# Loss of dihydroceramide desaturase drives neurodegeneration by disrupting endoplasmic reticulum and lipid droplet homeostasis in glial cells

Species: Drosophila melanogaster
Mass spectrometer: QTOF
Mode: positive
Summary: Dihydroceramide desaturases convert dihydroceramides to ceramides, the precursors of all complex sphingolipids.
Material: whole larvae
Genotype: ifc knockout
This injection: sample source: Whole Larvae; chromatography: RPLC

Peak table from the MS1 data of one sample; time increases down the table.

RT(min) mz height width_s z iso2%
14.07 129.102 1.4e3 21 - -
14.08 758.497 9.4e3 6 1 13
14.08 802.459 1.4e3 6 - -
14.09 780.478 2.9e3 6 1 -
14.10 660.460 8.7e3 7 1 12
14.10 463.370 1.6e3 6 - -
14.11 682.442 1.8e3 7 1 -
14.11 535.472 1.5e3 5 - -
14.12 113.081 2.4e3 100 - -
14.13 812.591 1.6e3 7 1 -
14.13 845.510 1.4e3 6 - -
14.13 912.494 1.3e3 7 1 -
14.13 792.493 4.2e3 6 1 23
14.14 861.498 1.7e3 6 1 -
14.15 498.415 3.1e3 7 1 -
14.15 844.507 2.5e3 8 - -
14.16 822.483 2.9e3 5 1 26
14.17 738.505 3.3e3 10 1 -
14.17 801.551 1.8e3 5 1 -
14.18 521.347 1.7e3 8 - -
14.18 505.380 1.4e3 5 - -
14.19 573.488 8.7e3 7 1 -
14.19 850.543 7.5e3 7 1 15
14.19 833.517 6.0e3 6 1 16
14.20 855.499 6.0e3 7 1 19
14.21 613.163 1.3e3 6 - -
14.22 85.051 2.7e3 189 - -
14.23 612.163 1.8e3 5 - -
14.24 692.513 1.4e3 11 - -
14.28 131.163 2.7e3 150 - -
14.28 648.460 2.3e3 8 1 -
14.31 88.087 3.6e3 123 - -
14.32 561.488 1.3e3 6 - -
14.32 605.473 1.3e3 8 1 -
14.33 708.458 2.9e3 7 1 -
14.33 836.464 1.8e3 6 - -
14.33 326.378 1.4e3 50 - -
14.34 768.481 4.2e3 6 - -
14.35 745.501 2.8e3 7 1 -
14.35 507.345 2.2e3 7 1 -
14.35 789.465 2.0e3 5 1 -
14.35 785.466 1.3e3 6 1 -
14.36 716.463 4.4e3 7 1 -
14.36 767.483 4.2e3 6 - -
14.36 491.371 3.2e3 8 - -
14.36 512.503 1.8e3 20 - -
14.37 736.559 2.1e3 6 1 -
14.37 769.483 1.7e3 8 - -
14.38 903.496 5.4e3 7 1 22
14.38 960.653 1.3e3 5 1 -
14.39 123.090 2.2e3 67 - -
14.39 897.485 2.1e3 6 1 -
14.40 545.361 8.3e3 7 1 16
14.40 695.470 1.8e3 6 1 -
14.41 524.431 4.2e3 7 1 -
14.41 57.070 2.0e3 6 - -
14.45 136.112 2.3e3 101 - -
14.47 333.335 1.4e3 138 - -
14.47 533.361 1.3e3 8 - -
14.49 517.387 1.8e3 7 1 -
14.50 783.563 2.3e3 7 - -
14.50 935.751 2.2e3 3 1 -
14.50 870.523 1.3e3 7 - -
14.52 764.522 2.9e3 3 1 -
14.52 818.509 2.2e3 8 1 31
14.53 924.449 3.8e3 12 - -
14.53 806.492 2.9e3 7 1 -
14.53 908.469 1.8e3 11 - -
14.54 439.378 7.5e3 6 1 -
14.54 749.502 1.8e3 7 - -
14.54 828.469 1.5e3 11 1 51
14.54 756.459 1.4e3 11 - -
14.54 915.496 1.4e3 11 - -
14.54 847.457 1.3e3 11 - -
14.55 257.212 5.5e3 6 1 -
14.55 824.472 2.9e3 10 - -
14.55 772.498 2.3e3 9 1 37
14.55 825.978 1.5e3 8 - -
14.55 1473.007 1.5e3 6 - -
14.55 840.481 1.3e3 10 - -
14.56 734.477 9.3e3 7 1 11
14.56 902.468 5.6e3 10 - -
14.56 1067.270 3.9e3 6 2 -
14.56 709.537 2.6e3 5 - -
14.56 925.452 1.8e3 12 - -
14.56 1498.508 1.4e3 7 - -
14.57 1437.990 2.3e3 5 1 46
14.57 1121.252 2.2e3 7 - -
14.57 734.994 2.2e3 8 - -
14.57 789.478 2.0e3 10 1 -
14.57 1146.250 1.7e3 8 2 -
14.57 1460.991 1.7e3 6 - -
14.57 371.739 1.5e3 9 - -
14.57 1177.234 1.4e3 7 1 -
14.57 1419.022 3.8e3 5 2 -
14.57 723.497 3.1e3 7 2 -
14.57 748.558 2.5e3 11 1 -
14.57 1112.256 2.4e3 7 2 -
14.57 1107.744 2.1e3 6 2 -
14.57 1446.998 1.4e3 6 - -
